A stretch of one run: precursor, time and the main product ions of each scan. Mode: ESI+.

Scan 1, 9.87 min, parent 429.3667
(121.074, 45)
(135.054, 48)
(137.069, 59)
(149.070, 138)
(163.088, 202)
(164.092, 56)
(165.068, 999)
(166.070, 111)
(175.089, 76)
(177.069, 179)
(187.092, 56)
(191.085, 156)
(201.108, 71)
(205.104, 170)
(219.119, 77)
(233.135, 84)
(427.295, 52)
(429.368, 114)

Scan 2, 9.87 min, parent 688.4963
(169.974, 31)
(319.177, 50)
(336.316, 36)
(341.198, 91)
(368.247, 216)
(369.248, 58)
(432.249, 999)
(433.249, 237)
(434.251, 83)
(576.353, 27)
(625.481, 144)
(626.487, 57)
(627.489, 27)
(685.446, 52)
(685.506, 120)
(686.444, 38)
(686.512, 52)
(688.496, 275)

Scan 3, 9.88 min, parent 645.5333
(262.238, 518)
(263.243, 150)
(264.254, 766)
(265.257, 136)
(280.250, 511)
(343.214, 96)
(500.479, 823)
(501.482, 318)
(502.495, 973)
(503.499, 379)
(518.491, 790)
(519.494, 342)
(520.506, 999)
(521.511, 407)
(522.518, 97)
(642.483, 93)
(643.449, 157)
(643.491, 218)

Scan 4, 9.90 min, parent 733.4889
(147.091, 35)
(161.108, 35)
(207.082, 55)
(235.080, 40)
(261.059, 42)
(279.072, 170)
(297.083, 107)
(349.190, 79)
(361.265, 43)
(383.358, 98)
(384.360, 40)
(561.335, 71)
(621.362, 54)
(673.467, 170)
(674.471, 62)
(730.533, 186)
(731.529, 113)
(733.488, 999)

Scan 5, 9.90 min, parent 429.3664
(139.047, 58)
(149.071, 101)
(163.088, 249)
(165.067, 999)
(166.070, 111)
(175.089, 64)
(177.068, 222)
(179.086, 52)
(187.088, 48)
(191.087, 147)
(192.089, 59)
(205.103, 106)
(219.120, 96)
(303.217, 52)
(367.178, 49)
(427.210, 49)
(427.294, 111)
(429.369, 152)

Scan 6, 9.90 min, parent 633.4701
(175.087, 16)
(177.104, 16)
(199.135, 16)
(328.221, 26)
(353.220, 57)
(354.224, 38)
(375.242, 25)
(521.305, 47)
(522.307, 21)
(523.322, 56)
(591.416, 17)
(630.466, 43)
(630.523, 23)
(630.590, 55)
(631.485, 116)
(631.530, 48)
(631.590, 21)
(633.469, 999)

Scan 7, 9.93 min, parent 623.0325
(289.929, 62)
(331.945, 74)
(351.951, 54)
(353.946, 47)
(393.962, 170)
(395.959, 40)
(413.971, 89)
(415.966, 151)
(455.983, 166)
(457.978, 56)
(475.989, 201)
(477.985, 255)
(540.003, 874)
(541.006, 85)
(558.015, 235)
(559.015, 45)
(623.032, 999)

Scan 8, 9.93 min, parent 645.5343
(262.237, 498)
(264.254, 794)
(265.256, 143)
(280.249, 482)
(281.251, 129)
(339.183, 771)
(340.186, 185)
(500.478, 811)
(501.482, 305)
(502.495, 925)
(503.499, 397)
(518.489, 854)
(519.492, 156)
(520.504, 999)
(521.507, 377)
(643.448, 219)
(643.480, 227)
(643.545, 119)

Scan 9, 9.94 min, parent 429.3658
(107.053, 72)
(135.054, 72)
(139.051, 57)
(149.071, 114)
(163.087, 210)
(164.092, 60)
(165.067, 999)
(166.069, 191)
(177.070, 114)
(177.106, 75)
(187.087, 60)
(191.085, 195)
(203.088, 58)
(205.102, 164)
(367.177, 57)
(427.198, 62)
(427.299, 124)
(429.363, 110)

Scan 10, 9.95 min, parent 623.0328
(269.923, 43)
(289.930, 43)
(331.941, 91)
(333.938, 35)
(351.952, 96)
(393.963, 184)
(395.967, 40)
(413.971, 122)
(415.965, 97)
(455.983, 158)
(457.979, 48)
(475.990, 184)
(477.985, 341)
(540.003, 817)
(541.005, 99)
(558.015, 275)
(559.020, 36)
(623.032, 999)

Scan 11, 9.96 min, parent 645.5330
(135.088, 111)
(262.237, 523)
(264.254, 779)
(265.256, 144)
(280.249, 385)
(281.253, 114)
(339.180, 339)
(500.481, 579)
(501.485, 349)
(502.495, 884)
(503.496, 300)
(518.489, 539)
(519.496, 148)
(520.506, 999)
(521.506, 482)
(535.322, 107)
(642.486, 104)
(643.491, 159)

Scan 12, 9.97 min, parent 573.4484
(119.056, 34)
(133.074, 28)
(147.091, 35)
(159.092, 35)
(165.068, 29)
(280.256, 27)
(315.185, 48)
(317.199, 36)
(318.269, 37)
(332.261, 26)
(341.199, 32)
(483.334, 59)
(517.414, 42)
(570.434, 45)
(570.496, 69)
(571.431, 585)
(571.503, 59)
(573.448, 999)

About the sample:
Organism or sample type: Sarcophyton trocheliophorum
Acquired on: maXis
Run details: setting: Short Drop-Off; extract: dichloromethane-methanol (1:1); material: soft coral crude extract; method: C18 reverse phase, ESI positive, maXis; latitude and longitude as deposited: 7.27 N, 134.53 E
Dataset: Sarcophyton coral samples from Palau
Accession: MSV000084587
